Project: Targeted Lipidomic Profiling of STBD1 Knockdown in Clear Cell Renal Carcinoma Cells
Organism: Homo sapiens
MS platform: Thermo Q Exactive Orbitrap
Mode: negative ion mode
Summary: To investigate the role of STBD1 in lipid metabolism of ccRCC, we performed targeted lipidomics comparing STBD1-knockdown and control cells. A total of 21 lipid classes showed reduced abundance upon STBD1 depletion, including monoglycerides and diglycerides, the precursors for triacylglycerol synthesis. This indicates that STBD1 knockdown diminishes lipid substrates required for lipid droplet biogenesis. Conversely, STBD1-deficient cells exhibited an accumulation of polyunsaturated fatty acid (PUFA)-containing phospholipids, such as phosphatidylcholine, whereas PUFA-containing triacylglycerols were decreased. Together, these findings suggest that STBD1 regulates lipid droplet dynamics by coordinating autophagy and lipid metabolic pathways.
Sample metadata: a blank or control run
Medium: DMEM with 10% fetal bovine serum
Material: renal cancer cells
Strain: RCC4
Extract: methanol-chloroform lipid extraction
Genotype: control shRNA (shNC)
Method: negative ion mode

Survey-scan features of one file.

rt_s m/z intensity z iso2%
23 240.9112 3.6e4 - -
23 241.1445 1.8e4 - -
23 328.9040 1.7e4 - -
23 485.3476 1.7e4 - -
23 222.8297 1.0e4 - -
25 453.8522 1.0e5 - -
25 442.8811 3.6e4 - -
25 577.8580 3.4e4 - -
25 326.7242 3.2e4 - -
25 592.9106 3.0e4 - -
25 220.8220 2.5e4 - -
25 361.8053 2.5e4 - -
25 421.7398 2.5e4 - -
25 211.1337 2.3e4 - -
25 442.8297 2.1e4 - -
25 301.9043 2.1e4 - -
25 218.8489 2.0e4 - -
25 417.8613 1.9e4 - -
25 367.7619 1.9e4 - -
25 384.7665 1.8e4 - -
27 243.9135 1.1e5 - -
27 229.8614 7.2e4 - -
27 365.7642 3.6e4 - -
27 223.8033 2.8e4 - -
27 315.7715 2.6e4 - -
27 302.7752 2.4e4 - -
27 343.8516 2.3e4 - -
27 330.9962 2.2e4 - -
27 283.2645 2.0e4 - -
27 261.8509 2.0e4 - -
28 219.8324 1.1e5 - -
28 244.8486 6.5e4 - -
28 271.9088 6.3e4 - -
28 365.7996 4.1e4 - -
28 487.7732 3.6e4 - -
28 229.7925 3.6e4 - -
28 463.8806 3.3e4 - -
28 240.8900 3.2e4 - -
28 226.9628 3.2e4 - -
28 215.1650 2.5e4 - -
